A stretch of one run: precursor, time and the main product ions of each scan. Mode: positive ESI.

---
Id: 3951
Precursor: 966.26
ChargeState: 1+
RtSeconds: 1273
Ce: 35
mz_values: [316.84, 331.05, 339.30, 346.18, 376.13, 466.03, 627.35, 628.14, 635.12, 739.85, 786.76, 867.26, 871.93, 934.41]
intensity_values: [64, 57, 32, 72, 54, 72, 29, 28, 53, 28, 30, 31, 46, 100]

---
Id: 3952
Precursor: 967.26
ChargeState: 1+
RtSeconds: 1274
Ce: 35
mz_values: [340.26, 466.15, 567.80, 666.10, 737.81, 787.07, 791.21, 805.21, 878.90, 909.14, 917.22, 921.61, 935.34, 949.48]
intensity_values: [47, 61, 47, 60, 47, 48, 43, 100, 87, 45, 49, 39, 92, 45]

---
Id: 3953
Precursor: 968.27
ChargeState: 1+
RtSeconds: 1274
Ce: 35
mz_values: [309.54, 340.27, 346.10, 464.49, 518.25, 607.28, 707.92, 747.41, 806.21, 806.92, 834.03, 936.50, 945.30, 950.20]
intensity_values: [35, 18, 37, 40, 15, 14, 41, 21, 100, 31, 13, 52, 27, 57]

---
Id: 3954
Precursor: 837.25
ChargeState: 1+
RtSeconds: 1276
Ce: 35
mz_values: [261.15, 336.19, 339.09, 436.09, 539.08, 643.25, 663.84, 671.21, 708.84, 787.30, 804.62, 805.43, 819.16, 825.59]
intensity_values: [16, 30, 19, 16, 22, 17, 35, 100, 34, 22, 15, 36, 37, 23]

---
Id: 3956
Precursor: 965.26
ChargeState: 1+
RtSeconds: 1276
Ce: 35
mz_values: [738.37, 932.78, 948.77]
intensity_values: [40, 43, 100]

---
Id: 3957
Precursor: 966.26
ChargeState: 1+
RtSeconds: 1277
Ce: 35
mz_values: [321.16, 330.16, 332.93, 375.20, 635.17, 665.43, 733.74, 740.29, 853.48, 888.14, 923.42, 934.13, 948.52, 951.53]
intensity_values: [18, 12, 12, 21, 59, 16, 36, 12, 11, 19, 56, 30, 15, 100]

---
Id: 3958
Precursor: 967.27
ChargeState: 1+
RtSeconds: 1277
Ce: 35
mz_values: [303.22, 323.24, 376.33, 583.50, 636.45, 675.44, 677.06, 791.17, 804.70, 805.70, 930.63, 935.62, 949.83, 950.66]
intensity_values: [12, 14, 20, 24, 19, 20, 49, 50, 18, 50, 100, 25, 17, 13]

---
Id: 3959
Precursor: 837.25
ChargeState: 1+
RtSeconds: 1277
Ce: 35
mz_values: [321.20, 339.16, 347.22, 432.21, 498.35, 502.18, 605.00, 664.19, 671.16, 671.90, 675.02, 709.11, 771.21, 818.97]
intensity_values: [10, 14, 16, 7, 6, 19, 16, 10, 100, 5, 9, 19, 4, 9]

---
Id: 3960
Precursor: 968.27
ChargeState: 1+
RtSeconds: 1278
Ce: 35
mz_values: [343.97, 486.75, 594.54, 600.80, 618.26, 805.17, 806.46, 823.16, 833.41, 848.44, 926.79, 934.26, 954.35, 956.18]
intensity_values: [22, 29, 81, 28, 29, 32, 33, 66, 30, 23, 30, 94, 86, 100]

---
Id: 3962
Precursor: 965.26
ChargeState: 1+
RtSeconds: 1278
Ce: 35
mz_values: [352.17, 579.30, 623.64, 755.29, 802.59, 809.36, 821.60, 823.99, 839.53, 933.11, 933.76, 940.21]
intensity_values: [7, 13, 23, 6, 17, 24, 12, 53, 19, 67, 4, 100]

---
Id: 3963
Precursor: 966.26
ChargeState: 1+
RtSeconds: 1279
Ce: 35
mz_values: [339.27, 627.13, 635.33, 659.30, 772.09, 794.35, 805.02, 805.80, 916.40, 917.54, 934.12, 943.20, 948.44, 949.90]
intensity_values: [16, 20, 16, 14, 29, 23, 17, 18, 20, 49, 100, 35, 13, 99]

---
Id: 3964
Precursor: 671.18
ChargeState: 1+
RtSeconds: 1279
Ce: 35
mz_values: [332.09, 347.07, 508.85]
intensity_values: [4, 100, 7]

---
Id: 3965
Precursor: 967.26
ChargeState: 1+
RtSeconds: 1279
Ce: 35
mz_values: [339.47, 455.22, 465.20, 466.33, 466.93, 601.26, 719.12, 764.70, 791.17, 805.39, 841.41, 934.29, 935.38, 949.62]
intensity_values: [30, 23, 24, 47, 46, 33, 26, 42, 21, 77, 100, 35, 38, 50]

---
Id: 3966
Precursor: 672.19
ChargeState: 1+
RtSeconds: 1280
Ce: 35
mz_values: [332.11, 333.21, 347.07, 348.09, 508.90, 509.94]
intensity_values: [4, 8, 76, 100, 4, 6]

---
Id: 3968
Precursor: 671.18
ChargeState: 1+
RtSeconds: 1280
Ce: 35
mz_values: [332.10, 347.06, 508.97]
intensity_values: [4, 100, 6]

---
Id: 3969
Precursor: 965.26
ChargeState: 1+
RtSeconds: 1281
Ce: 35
mz_values: [465.36, 700.31, 749.56, 839.60, 889.92, 921.99, 928.14, 931.34, 932.25, 933.12, 936.39, 942.30, 945.63, 949.31]
intensity_values: [39, 20, 25, 19, 42, 25, 100, 27, 67, 74, 87, 27, 25, 70]

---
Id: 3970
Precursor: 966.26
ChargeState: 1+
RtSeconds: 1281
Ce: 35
mz_values: [374.69, 426.29, 464.22, 472.17, 516.29, 562.36, 622.12, 703.29, 721.36, 894.37, 906.87, 919.89, 934.38, 948.70]
intensity_values: [31, 22, 24, 9, 8, 11, 16, 11, 16, 12, 77, 11, 58, 100]

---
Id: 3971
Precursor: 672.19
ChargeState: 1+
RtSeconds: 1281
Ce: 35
mz_values: [332.11, 333.15, 347.08, 348.09, 492.14, 496.21, 508.83, 509.98]
intensity_values: [5, 4, 71, 100, 3, 2, 2, 8]

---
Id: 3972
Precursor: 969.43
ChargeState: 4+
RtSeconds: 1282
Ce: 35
mz_values: [908.42, 927.97, 932.14, 935.96, 936.89, 940.12, 948.89, 951.41, 953.51, 956.14, 1168.22, 1237.83, 1243.62, 1248.66]
intensity_values: [37, 33, 39, 32, 61, 62, 35, 66, 100, 36, 33, 33, 41, 61]

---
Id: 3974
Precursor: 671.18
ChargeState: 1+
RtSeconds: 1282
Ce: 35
mz_values: [332.07, 347.09, 508.89]
intensity_values: [5, 100, 5]

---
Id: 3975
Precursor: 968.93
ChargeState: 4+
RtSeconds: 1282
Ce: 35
mz_values: [908.43, 922.33, 928.24, 940.92, 944.94, 951.61, 953.64, 956.14, 1236.89, 1240.80, 1242.22, 1243.26, 1248.24, 1248.85]
intensity_values: [31, 33, 49, 31, 28, 34, 100, 47, 28, 28, 28, 48, 45, 33]

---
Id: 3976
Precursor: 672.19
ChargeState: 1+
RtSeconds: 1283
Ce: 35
mz_values: [332.15, 333.12, 347.07, 348.11, 492.19, 495.18, 496.31, 509.12, 509.95]
intensity_values: [6, 3, 74, 100, 2, 3, 6, 3, 8]

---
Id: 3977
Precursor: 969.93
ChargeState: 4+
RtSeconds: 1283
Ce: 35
mz_values: [908.64, 928.63, 940.43, 951.83, 953.60, 954.23, 956.41, 1208.52, 1229.11, 1238.42, 1243.99, 1248.66, 1254.78, 1260.30]
intensity_values: [100, 82, 55, 85, 96, 54, 57, 64, 49, 72, 85, 80, 67, 49]

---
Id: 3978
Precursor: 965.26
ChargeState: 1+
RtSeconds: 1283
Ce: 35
mz_values: [825.15, 882.74, 898.98, 901.30, 904.17, 908.27, 924.21, 927.93, 933.15, 936.79, 937.46, 940.32, 941.20, 949.69]
intensity_values: [30, 23, 28, 28, 55, 23, 42, 49, 32, 31, 31, 51, 48, 100]

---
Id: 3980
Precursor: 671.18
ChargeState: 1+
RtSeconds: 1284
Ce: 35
mz_values: [332.06, 347.07, 495.20, 508.92]
intensity_values: [5, 100, 3, 7]

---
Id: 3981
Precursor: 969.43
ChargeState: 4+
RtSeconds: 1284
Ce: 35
mz_values: [908.33, 935.87, 936.79, 940.97, 943.25, 951.75, 953.41, 955.85, 1210.37, 1231.55, 1242.85, 1243.65, 1248.16, 1254.11]
intensity_values: [69, 61, 59, 64, 48, 60, 100, 68, 47, 50, 46, 74, 93, 53]

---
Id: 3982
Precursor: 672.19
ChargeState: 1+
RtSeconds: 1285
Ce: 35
mz_values: [332.24, 333.14, 347.12, 348.20, 390.22, 452.27, 492.23, 495.20, 496.11, 509.73]
intensity_values: [4, 4, 72, 100, 2, 5, 3, 11, 28, 12]

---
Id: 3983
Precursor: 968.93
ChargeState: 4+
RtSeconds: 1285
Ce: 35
mz_values: [903.73, 932.09, 936.39, 940.14, 940.95, 951.25, 953.10, 955.77, 1199.03, 1210.46, 1234.72, 1242.32, 1242.99, 1259.55]
intensity_values: [35, 50, 100, 33, 31, 47, 51, 38, 33, 48, 38, 49, 67, 59]

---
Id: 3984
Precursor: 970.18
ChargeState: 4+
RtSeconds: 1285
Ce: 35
mz_values: [928.63, 933.05, 937.25, 940.77, 949.30, 951.44, 954.14, 956.55, 1232.04, 1238.14, 1243.51, 1244.44, 1248.95, 1254.42]
intensity_values: [39, 43, 61, 46, 38, 41, 100, 65, 44, 48, 64, 68, 68, 47]

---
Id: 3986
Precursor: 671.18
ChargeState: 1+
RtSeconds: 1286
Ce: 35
mz_values: [332.05, 347.12, 495.14, 509.10]
intensity_values: [4, 100, 8, 6]
